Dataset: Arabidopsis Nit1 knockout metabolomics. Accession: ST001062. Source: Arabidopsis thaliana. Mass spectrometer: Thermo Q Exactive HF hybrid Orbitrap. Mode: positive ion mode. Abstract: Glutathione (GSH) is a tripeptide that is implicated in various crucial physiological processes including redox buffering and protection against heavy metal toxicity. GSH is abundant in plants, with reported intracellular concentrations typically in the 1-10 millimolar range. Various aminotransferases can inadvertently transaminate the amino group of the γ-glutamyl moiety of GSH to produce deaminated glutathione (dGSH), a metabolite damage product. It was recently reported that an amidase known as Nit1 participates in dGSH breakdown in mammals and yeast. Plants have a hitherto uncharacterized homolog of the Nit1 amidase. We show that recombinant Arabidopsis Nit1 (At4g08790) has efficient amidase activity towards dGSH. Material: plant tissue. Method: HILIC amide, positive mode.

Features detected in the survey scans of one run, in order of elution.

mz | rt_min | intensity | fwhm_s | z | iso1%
422.061 | 5.74 | 4.2e6 | 3 | 1 | 14
294.101 | 5.74 | 2.8e6 | 3 | 1 | 19
87.026 | 5.74 | 1.9e6 | 3 | - | -
212.059 | 5.74 | 1.7e6 | 3 | - | -
504.157 | 5.74 | 1.7e6 | 3 | 1 | 25
81.022 | 5.74 | 1.6e6 | 4 | - | -
309.083 | 5.74 | 1.6e6 | 4 | - | -
85.524 | 5.74 | 1.4e6 | 3 | - | -
456.114 | 5.74 | 1.3e6 | 4 | - | -
178.036 | 5.74 | 1.2e6 | 4 | - | -
103.058 | 5.74 | 1.2e6 | 3 | - | -
404.051 | 5.74 | 1.0e6 | 3 | - | -
81.023 | 5.74 | 1.0e6 | 3 | - | -
128.053 | 5.74 | 9.9e5 | 3 | - | -
439.088 | 5.74 | 9.8e5 | 4 | - | -
763.157 | 5.74 | 9.6e5 | 2 | 1 | 26
114.037 | 5.75 | 5.2e6 | 4 | 1 | 7
422.166 | 5.75 | 1.8e6 | 3 | 1 | 15
209.154 | 5.75 | 1.3e6 | 6 | - | -
147.077 | 5.75 | 1.3e6 | 4 | - | -
119.016 | 5.76 | 2.1e6 | 3 | - | -
113.071 | 5.77 | 8.1e6 | 2 | 1 | 7
272.113 | 5.77 | 2.9e6 | 3 | 1 | 11
146.064 | 5.77 | 2.0e6 | 30 | - | -
479.119 | 5.77 | 1.5e6 | 4 | 1 | 25
143.034 | 5.77 | 2.3e6 | 2 | - | -
158.027 | 5.79 | 4.6e6 | 5 | - | -
119.016 | 5.79 | 2.9e6 | 2 | 1 | 6
463.124 | 5.79 | 1.6e6 | 5 | 1 | 22
235.119 | 5.80 | 1.8e6 | 3 | 1 | 12
343.089 | 5.80 | 7.5e6 | 3 | 1 | 11
305.087 | 5.80 | 7.1e6 | 7 | 1 | 15
573.488 | 5.80 | 6.1e6 | 2 | 1 | 38
575.504 | 5.80 | 5.3e6 | 3 | 1 | 42
143.034 | 5.80 | 3.5e6 | 6 | 1 | 7
631.277 | 5.80 | 3.0e6 | 3 | 1 | 38
850.545 | 5.80 | 2.3e6 | 2 | 1 | 45
298.150 | 5.80 | 2.1e6 | 13 | 1 | 16
852.560 | 5.80 | 1.9e6 | 3 | 1 | 42
332.201 | 5.80 | 1.7e6 | 4 | 1 | 17
833.518 | 5.80 | 1.3e6 | 2 | 1 | 57
492.208 | 5.80 | 1.3e6 | 2 | - | -
835.533 | 5.80 | 1.2e6 | 3 | 1 | 46
355.118 | 5.80 | 1.1e6 | 3 | 1 | 24
156.113 | 5.81 | 4.2e6 | 3 | - | -
490.229 | 5.81 | 1.7e6 | 4 | 1 | 25
170.118 | 5.81 | 1.7e6 | 26 | 1 | 11
262.119 | 5.83 | 2.8e6 | 3 | 1 | 15
263.179 | 5.83 | 1.0e6 | 4 | 1 | 15
156.113 | 5.83 | 5.0e6 | 4 | - | -
152.074 | 5.84 | 2.8e6 | 4 | 1 | 6
409.111 | 5.84 | 1.6e6 | 3 | 1 | 19
338.124 | 5.84 | 1.5e6 | 3 | 1 | 16
84.045 | 5.84 | 9.6e5 | 23 | - | -
160.097 | 5.85 | 8.5e6 | 1 | - | -
144.066 | 5.85 | 3.0e6 | 3 | 1 | 8
265.119 | 5.85 | 1.5e6 | 3 | 1 | 14
381.202 | 5.85 | 1.3e6 | 3 | 1 | 24
500.177 | 5.85 | 1.3e6 | 3 | - | -
384.166 | 5.85 | 1.1e6 | 6 | 1 | 19
144.982 | 5.86 | 2.0e6 | 13 | - | -
339.071 | 5.86 | 9.9e5 | 4 | - | -
116.071 | 5.86 | 9.9e5 | 12 | - | -
422.203 | 5.86 | 9.5e5 | 4 | 1 | 19
126.066 | 5.86 | 4.0e6 | 1 | - | -
102.128 | 5.86 | 2.0e6 | 18 | - | -
112.040 | 5.87 | 1.5e6 | 9 | - | -
471.177 | 5.87 | 1.2e6 | 2 | 1 | 38
146.980 | 5.87 | 1.0e6 | 12 | - | -
358.150 | 5.88 | 6.0e6 | 5 | 1 | 20
220.137 | 5.88 | 4.9e6 | 2 | 1 | 10
382.190 | 5.88 | 4.8e6 | 3 | 1 | 17
277.129 | 5.88 | 4.4e6 | 4 | 1 | 14
134.063 | 5.88 | 3.2e6 | 3 | - | -
501.187 | 5.88 | 3.0e6 | 2 | 1 | 28
314.092 | 5.88 | 2.2e6 | 3 | - | -
339.108 | 5.88 | 1.7e6 | 5 | 1 | 18
115.076 | 5.88 | 1.3e6 | 5 | - | -
254.125 | 5.88 | 1.2e6 | 3 | - | -
296.117 | 5.88 | 1.0e6 | 2 | - | -
273.108 | 5.88 | 9.8e5 | 3 | - | -
172.097 | 5.89 | 3.7e6 | 4 | 1 | 8
156.113 | 5.90 | 4.7e6 | 5 | 1 | 9
165.095 | 5.90 | 4.2e6 | 3 | 1 | 10
327.147 | 5.90 | 1.8e6 | 3 | 1 | 15
374.145 | 5.90 | 1.8e6 | 4 | 1 | 25
633.293 | 5.90 | 1.6e6 | 3 | 1 | 31
232.120 | 5.91 | 1.1e6 | 16 | - | -
552.208 | 5.92 | 2.7e6 | 3 | 1 | 31
112.051 | 5.92 | 4.8e6 | 2 | - | -
287.055 | 5.92 | 3.8e6 | 4 | 1 | 18
66.128 | 5.92 | 2.6e6 | 3 | - | -
186.022 | 5.92 | 1.9e6 | 2 | - | -
449.108 | 5.92 | 1.7e6 | 4 | 1 | 21
205.137 | 5.92 | 1.3e6 | 3 | - | -
104.107 | 5.92 | 1.2e6 | 17 | - | -
66.129 | 5.92 | 1.2e6 | 3 | - | -
367.169 | 5.92 | 1.0e6 | 5 | 1 | 21
340.079 | 5.93 | 2.8e6 | 5 | - | -
424.182 | 5.93 | 1.7e6 | 4 | 1 | 22
305.150 | 5.93 | 1.5e6 | 2 | 1 | 22
386.145 | 5.93 | 1.2e6 | 12 | - | -
175.039 | 5.94 | 8.4e6 | 5 | 1 | 12
363.069 | 5.94 | 6.9e6 | 3 | 1 | 18
147.044 | 5.94 | 5.3e6 | 4 | 1 | 11
91.054 | 5.94 | 3.0e6 | 4 | 1 | 4
119.049 | 5.94 | 2.9e6 | 4 | - | -
219.116 | 5.94 | 2.7e6 | 3 | 1 | 13
703.149 | 5.94 | 2.6e6 | 3 | 1 | 37
236.132 | 5.94 | 1.7e6 | 3 | - | -
385.124 | 5.94 | 1.4e6 | 5 | 1 | 19
130.050 | 5.94 | 1.2e6 | 31 | - | -
541.359 | 5.94 | 1.2e6 | 3 | 1 | 26
148.061 | 5.94 | 1.1e6 | 6 | - | -
137.027 | 5.95 | 1.0e6 | 3 | - | -
354.176 | 5.96 | 6.8e6 | 3 | 1 | 15
383.128 | 5.96 | 2.7e6 | 3 | 1 | 18
175.148 | 5.96 | 2.2e6 | 4 | 1 | 14
344.103 | 5.96 | 1.6e6 | 3 | - | -
318.185 | 5.96 | 9.5e5 | 4 | - | -
381.202 | 5.97 | 1.2e6 | 3 | 1 | 32
147.048 | 5.98 | 5.9e6 | 4 | - | -
221.084 | 5.98 | 3.2e6 | 3 | 1 | 9
500.155 | 5.98 | 2.8e6 | 3 | 1 | 30
558.191 | 5.98 | 1.9e6 | 2 | 1 | 30
366.101 | 5.98 | 1.8e6 | 3 | 1 | 14
325.140 | 5.98 | 1.2e6 | 3 | - | -
365.093 | 5.98 | 1.1e6 | 3 | - | -
396.138 | 5.98 | 1.0e6 | 2 | - | -
312.109 | 5.98 | 7.4e6 | 5 | 1 | 17
165.058 | 5.98 | 6.7e6 | 4 | 1 | 7
496.106 | 5.98 | 4.2e6 | 3 | 1 | 24
381.112 | 5.98 | 2.5e6 | 3 | 1 | 20
118.065 | 5.98 | 2.1e6 | 18 | - | -
478.213 | 5.98 | 1.6e6 | 2 | - | -
99.778 | 5.98 | 1.4e6 | 3 | - | -
219.059 | 5.98 | 1.1e6 | 3 | - | -
479.079 | 5.99 | 3.6e6 | 3 | 1 | 19
131.069 | 5.99 | 2.7e6 | 2 | - | -
448.202 | 6.00 | 2.5e6 | 2 | 1 | 32
528.181 | 6.00 | 1.5e6 | 2 | 1 | 25
119.053 | 6.00 | 1.3e6 | 4 | - | -
418.192 | 6.00 | 2.1e6 | 2 | 1 | 32
321.144 | 6.00 | 1.4e6 | 5 | 1 | 22
485.166 | 6.01 | 6.6e6 | 5 | 1 | 26
483.122 | 6.01 | 4.4e6 | 3 | 1 | 18
449.069 | 6.01 | 4.3e6 | 3 | 1 | 19
355.187 | 6.01 | 3.0e6 | 3 | 1 | 22
351.101 | 6.01 | 2.8e6 | 3 | 1 | 16
189.048 | 6.01 | 2.3e6 | 3 | - | -
174.037 | 6.01 | 2.3e6 | 3 | - | -
470.145 | 6.01 | 2.3e6 | 3 | 1 | 29
498.170 | 6.01 | 2.1e6 | 2 | 1 | 24
350.094 | 6.01 | 1.5e6 | 3 | - | -
117.057 | 6.01 | 1.5e6 | 3 | - | -
92.276 | 6.01 | 1.3e6 | 3 | - | -
208.057 | 6.01 | 1.1e6 | 3 | - | -
190.056 | 6.01 | 1.1e6 | 3 | - | -
162.037 | 6.01 | 1.1e6 | 3 | - | -
388.181 | 6.01 | 1.0e6 | 2 | - | -
90.091 | 6.02 | 3.3e6 | 2 | - | -
377.146 | 6.02 | 2.6e6 | 3 | 1 | 21
498.093 | 6.03 | 6.8e6 | 3 | 1 | 25
418.136 | 6.03 | 2.7e6 | 3 | - | -
292.129 | 6.03 | 1.2e6 | 3 | - | -
328.089 | 6.03 | 2.9e6 | 2 | 1 | 11
432.151 | 6.03 | 1.0e6 | 3 | 1 | 21
118.032 | 6.03 | 9.6e5 | 2 | - | -
388.124 | 6.04 | 2.4e6 | 3 | 1 | 18
156.113 | 6.05 | 4.7e6 | 7 | 1 | 8
387.140 | 6.05 | 3.0e6 | 2 | 1 | 13
234.099 | 6.05 | 2.5e6 | 2 | 1 | 9
635.271 | 6.05 | 1.2e6 | 3 | 1 | 40
352.161 | 6.05 | 1.1e6 | 3 | - | -
100.076 | 6.05 | 7.6e6 | 6 | - | -
502.192 | 6.05 | 7.0e6 | 3 | 1 | 24
141.087 | 6.05 | 2.2e6 | 4 | 1 | 4
530.225 | 6.05 | 1.3e6 | 3 | - | -
507.148 | 6.06 | 5.2e6 | 3 | 1 | 25
367.169 | 6.06 | 3.7e6 | 4 | 1 | 25
219.116 | 6.06 | 1.6e6 | 3 | 1 | 14
654.240 | 6.06 | 1.1e6 | 2 | 1 | 28
529.203 | 6.06 | 1.0e6 | 3 | - | -
684.250 | 6.06 | 9.9e5 | 3 | - | -
88.076 | 6.08 | 8.1e6 | 4 | - | -
325.103 | 6.08 | 3.9e6 | 2 | 1 | 17
523.122 | 6.08 | 3.7e6 | 3 | 1 | 24
379.043 | 6.08 | 3.4e6 | 5 | 1 | 16
363.069 | 6.08 | 1.7e6 | 5 | 1 | 20
148.061 | 6.08 | 1.1e6 | 9 | - | -
243.183 | 6.09 | 2.9e6 | 2 | 2 | 30
160.133 | 6.09 | 2.4e6 | 2 | - | -
516.180 | 6.09 | 2.1e6 | 3 | 1 | 27
360.166 | 6.09 | 1.9e6 | 4 | 1 | 18
595.166 | 6.09 | 1.8e6 | 5 | 1 | 32
348.275 | 6.09 | 1.2e6 | 4 | 1 | 20
132.102 | 6.09 | 1.1e6 | 4 | - | -
158.027 | 6.09 | 5.4e6 | 16 | 1 | 7
355.187 | 6.10 | 1.8e6 | 3 | 1 | 20
418.136 | 6.11 | 5.8e6 | 2 | 1 | 21
118.065 | 6.11 | 2.0e6 | 3 | - | -
568.261 | 6.11 | 1.1e6 | 2 | 1 | 34
472.161 | 6.12 | 3.8e6 | 5 | 1 | 26
262.119 | 6.12 | 3.5e6 | 2 | 1 | 12
140.034 | 6.12 | 1.9e6 | 2 | - | -
563.170 | 6.12 | 1.7e6 | 3 | 1 | 31
581.181 | 6.12 | 1.6e6 | 2 | 1 | 32
356.134 | 6.12 | 1.5e6 | 3 | 1 | 17
342.135 | 6.12 | 1.4e6 | 2 | 1 | 29
340.143 | 6.12 | 1.4e6 | 2 | 1 | 16
401.117 | 6.12 | 1.3e6 | 2 | 1 | 19
415.117 | 6.12 | 1.1e6 | 2 | 1 | 14
334.150 | 6.12 | 1.0e6 | 2 | - | -
277.119 | 6.12 | 1.0e6 | 2 | - | -
333.156 | 6.12 | 2.4e6 | 3 | 1 | 17
170.093 | 6.12 | 2.1e6 | 3 | 1 | 8
501.187 | 6.12 | 1.7e6 | 2 | - | -
174.137 | 6.12 | 1.2e6 | 3 | - | -
487.193 | 6.13 | 1.5e6 | 3 | 1 | 22
118.098 | 6.14 | 1.8e6 | 3 | - | -
153.041 | 6.14 | 1.3e6 | 3 | - | -
100.076 | 6.15 | 7.3e6 | 5 | - | -
76.076 | 6.16 | 8.3e6 | 1 | - | -
88.076 | 6.16 | 6.4e6 | 3 | - | -
502.171 | 6.16 | 3.5e6 | 5 | 1 | 27
561.220 | 6.16 | 3.4e6 | 3 | 1 | 30
566.245 | 6.16 | 1.6e6 | 2 | 1 | 21
471.144 | 6.16 | 2.4e6 | 3 | - | -
417.133 | 6.16 | 2.0e6 | 2 | - | -
497.090 | 6.16 | 1.7e6 | 2 | 1 | 22
540.127 | 6.16 | 1.2e6 | 5 | 1 | 29
309.091 | 6.16 | 1.1e6 | 2 | 1 | 16
368.174 | 6.16 | 9.9e5 | 2 | 1 | 27
206.121 | 6.16 | 9.6e5 | 2 | - | -
118.086 | 6.17 | 1.6e6 | 14 | 1 | 6
120.102 | 6.18 | 2.0e6 | 3 | - | -
234.020 | 6.19 | 7.1e6 | 3 | - | -
378.140 | 6.19 | 1.6e6 | 2 | 1 | 18
270.155 | 6.19 | 1.5e6 | 2 | - | -
360.129 | 6.19 | 9.6e5 | 2 | - | -
241.122 | 6.19 | 7.1e6 | 3 | - | -
429.076 | 6.19 | 2.4e6 | 3 | - | -
413.103 | 6.19 | 2.3e6 | 2 | - | -
608.159 | 6.19 | 1.8e6 | 3 | - | -
245.132 | 6.19 | 1.0e6 | 2 | - | -
374.145 | 6.20 | 8.2e6 | 3 | 1 | 20
422.163 | 6.21 | 2.9e6 | 2 | - | -
192.755 | 6.22 | 3.2e6 | 2 | - | -
159.124 | 6.22 | 1.3e6 | 5 | - | -
200.063 | 6.22 | 1.3e6 | 1 | - | -
196.819 | 6.23 | 6.2e6 | 3 | - | -
195.313 | 6.23 | 5.9e6 | 3 | - | -
114.092 | 6.23 | 5.7e6 | 6 | - | -
199.459 | 6.23 | 3.2e6 | 2 | - | -
98.279 | 6.23 | 1.8e6 | 4 | - | -
152.038 | 6.23 | 3.8e6 | 5 | - | -
98.029 | 6.23 | 3.0e6 | 4 | - | -
65.129 | 6.23 | 3.0e6 | 4 | - | -
67.205 | 6.23 | 2.7e6 | 4 | - | -
98.031 | 6.23 | 2.4e6 | 4 | - | -
98.277 | 6.23 | 2.2e6 | 4 | - | -
65.130 | 6.23 | 1.9e6 | 3 | - | -
781.233 | 6.23 | 1.7e6 | 4 | - | -
192.751 | 6.24 | 4.1e6 | 3 | - | -
199.463 | 6.24 | 3.6e6 | 8 | - | -
215.087 | 6.24 | 3.6e6 | 6 | - | -
395.112 | 6.24 | 3.4e6 | 3 | - | -
381.835 | 6.24 | 2.5e6 | 3 | - | -
400.750 | 6.24 | 2.3e6 | 2 | - | -
389.008 | 6.25 | 2.1e6 | 2 | - | -
373.182 | 6.25 | 2.0e6 | 2 | - | -
178.126 | 6.25 | 4.8e6 | 3 | - | -
86.060 | 6.25 | 1.2e6 | 5 | - | -
87.068 | 6.26 | 5.1e6 | 5 | - | -
391.176 | 6.26 | 1.6e6 | 4 | - | -
196.081 | 6.27 | 6.3e6 | 7 | - | -
400.736 | 6.28 | 1.6e6 | 3 | - | -
283.132 | 6.28 | 1.4e6 | 12 | - | -
381.845 | 6.28 | 1.3e6 | 1 | - | -
364.124 | 6.29 | 1.9e6 | 2 | - | -
196.030 | 6.29 | 1.3e6 | 4 | - | -
310.165 | 6.29 | 6.5e6 | 3 | 2 | 33
158.027 | 6.29 | 4.9e6 | 3 | - | -
473.203 | 6.31 | 1.3e6 | 1 | - | -
196.112 | 6.31 | 3.1e6 | 4 | - | -
232.120 | 6.31 | 1.4e6 | 3 | - | -
85.029 | 6.32 | 1.6e6 | 3 | - | -
239.113 | 6.33 | 6.6e6 | 4 | 1 | 10
146.063 | 6.33 | 1.6e6 | 2 | - | -
145.050 | 6.33 | 1.5e6 | 3 | - | -
508.188 | 6.33 | 1.4e6 | 3 | - | -
326.127 | 6.34 | 1.3e6 | 3 | - | -
487.193 | 6.34 | 8.1e6 | 2 | 1 | 26
150.055 | 6.34 | 7.1e6 | 3 | - | -
151.079 | 6.34 | 4.7e6 | 3 | 1 | 8
168.066 | 6.34 | 3.9e6 | 2 | - | -
313.132 | 6.34 | 3.5e6 | 3 | 1 | 14
507.165 | 6.34 | 1.8e6 | 3 | - | -
199.189 | 6.34 | 1.1e6 | 32 | - | -
94.065 | 6.34 | 1.0e6 | 2 | - | -
122.060 | 6.34 | 9.9e5 | 2 | - | -
215.150 | 6.35 | 5.4e6 | 2 | 1 | 5
400.157 | 6.35 | 5.3e6 | 3 | 1 | 19
118.065 | 6.35 | 2.1e6 | 8 | - | -
408.115 | 6.36 | 7.1e6 | 2 | 1 | 16
152.057 | 6.36 | 5.0e6 | 2 | 1 | 10
473.202 | 6.36 | 1.8e6 | 3 | - | -
102.128 | 6.36 | 1.4e6 | 13 | - | -
180.102 | 6.36 | 1.1e6 | 3 | - | -
429.076 | 6.37 | 4.9e6 | 7 | 1 | 14
207.138 | 6.37 | 2.3e6 | 2 | - | -
413.103 | 6.38 | 6.2e6 | 9 | - | -
619.277 | 6.38 | 5.9e6 | 3 | 1 | 35
608.159 | 6.38 | 4.4e6 | 7 | 1 | 22
814.333 | 6.38 | 4.0e6 | 3 | 1 | 49
196.075 | 6.38 | 3.1e6 | 4 | - | -
156.113 | 6.38 | 1.2e6 | 15 | - | -
483.165 | 6.39 | 6.1e6 | 3 | 1 | 25
403.117 | 6.39 | 2.1e6 | 2 | - | -
210.088 | 6.39 | 2.0e6 | 4 | - | -
406.136 | 6.39 | 1.8e6 | 2 | - | -
483.074 | 6.39 | 1.2e6 | 2 | - | -
194.154 | 6.39 | 1.2e6 | 32 | - | -
374.202 | 6.41 | 3.9e6 | 3 | 1 | 12
76.076 | 6.41 | 1.5e6 | 1 | - | -
309.157 | 6.41 | 1.4e6 | 2 | 2 | 46
352.161 | 6.42 | 8.0e6 | 2 | 1 | 14
358.150 | 6.42 | 4.6e6 | 4 | 1 | 21
218.046 | 6.42 | 3.0e6 | 14 | - | -
255.112 | 6.42 | 3.0e6 | 7 | - | -
150.113 | 6.42 | 2.6e6 | 4 | 1 | 9
207.069 | 6.42 | 1.7e6 | 3 | - | -
385.107 | 6.42 | 1.6e6 | 2 | 1 | 15
185.140 | 6.42 | 1.4e6 | 3 | - | -
502.171 | 6.42 | 2.3e6 | 3 | 1 | 23
350.087 | 6.42 | 2.0e6 | 3 | 1 | 16
290.154 | 6.42 | 1.3e6 | 2 | 1 | 10
353.174 | 6.44 | 8.6e6 | 2 | 1 | 16
158.118 | 6.44 | 7.8e6 | 2 | 1 | 10
76.076 | 6.44 | 5.0e6 | 2 | - | -
158.027 | 6.44 | 4.4e6 | 13 | - | -
216.086 | 6.44 | 4.3e6 | 14 | - | -
340.161 | 6.44 | 3.8e6 | 3 | 1 | 12
141.000 | 6.44 | 1.7e6 | 13 | 1 | 6
326.145 | 6.44 | 1.4e6 | 3 | - | -
116.071 | 6.44 | 9.9e5 | 2 | - | -
611.161 | 6.45 | 5.9e6 | 4 | 1 | 33
482.224 | 6.45 | 3.9e6 | 4 | 1 | 24
408.115 | 6.45 | 1.1e6 | 2 | - | -
146.165 | 6.46 | 2.2e6 | 3 | - | -
231.171 | 6.46 | 1.7e6 | 4 | 1 | 15
116.107 | 6.46 | 9.8e5 | 2 | - | -
443.160 | 6.46 | 2.9e6 | 3 | 1 | 24
118.065 | 6.46 | 1.9e6 | 5 | - | -
333.156 | 6.47 | 2.2e6 | 3 | 1 | 17
144.982 | 6.47 | 9.8e5 | 13 | - | -
660.154 | 6.48 | 2.1e6 | 2 | 1 | 27
230.187 | 6.48 | 1.4e6 | 3 | - | -
266.103 | 6.48 | 9.7e5 | 4 | 1 | 20
76.076 | 6.48 | 2.3e6 | 2 | - | -
197.173 | 6.48 | 1.8e6 | 32 | - | -
74.097 | 6.48 | 1.3e6 | 9 | - | -
163.133 | 6.49 | 2.0e6 | 32 | - | -
341.174 | 6.49 | 1.1e6 | 4 | 1 | 14
177.106 | 6.50 | 3.7e6 | 4 | 1 | 7
480.169 | 6.50 | 3.1e6 | 2 | 1 | 25
255.158 | 6.50 | 1.4e6 | 3 | - | -
359.218 | 6.50 | 1.3e6 | 2 | - | -
63.539 | 6.50 | 1.2e6 | 3 | - | -
510.180 | 6.50 | 9.6e5 | 2 | 1 | 28
118.065 | 6.51 | 1.9e6 | 15 | - | -
483.165 | 6.51 | 1.9e6 | 4 | 1 | 22
158.081 | 6.52 | 1.1e6 | 15 | - | -
174.113 | 6.52 | 1.1e6 | 4 | - | -
358.207 | 6.53 | 5.6e6 | 2 | 1 | 15
146.165 | 6.53 | 5.4e6 | 4 | 1 | 9
160.133 | 6.53 | 4.0e6 | 4 | 1 | 9
146.064 | 6.53 | 2.3e6 | 32 | - | -
190.108 | 6.53 | 1.3e6 | 6 | 1 | 13
243.098 | 6.53 | 1.0e6 | 3 | - | -
212.103 | 6.53 | 9.8e5 | 5 | - | -
170.118 | 6.53 | 9.7e5 | 13 | 1 | 10
151.097 | 6.54 | 4.1e6 | 2 | - | -
335.132 | 6.54 | 3.1e6 | 2 | - | -
313.150 | 6.54 | 2.9e6 | 2 | 1 | 14
397.172 | 6.54 | 2.2e6 | 2 | - | -
391.091 | 6.54 | 2.1e6 | 2 | - | -
181.053 | 6.54 | 2.0e6 | 2 | - | -
411.188 | 6.54 | 1.4e6 | 2 | - | -
285.123 | 6.54 | 1.4e6 | 2 | - | -
245.059 | 6.54 | 1.3e6 | 2 | - | -
262.165 | 6.54 | 1.3e6 | 3 | 1 | 15
438.198 | 6.54 | 1.2e6 | 2 | - | -
375.117 | 6.54 | 1.2e6 | 2 | - | -
249.087 | 6.54 | 1.4e6 | 2 | 1 | 12
464.168 | 6.54 | 1.2e6 | 3 | 1 | 34
441.179 | 6.55 | 1.8e6 | 3 | 1 | 22
96.081 | 6.55 | 1.1e6 | 2 | - | -
155.034 | 6.56 | 9.5e5 | 2 | - | -
700.282 | 6.57 | 2.3e6 | 2 | 1 | 34
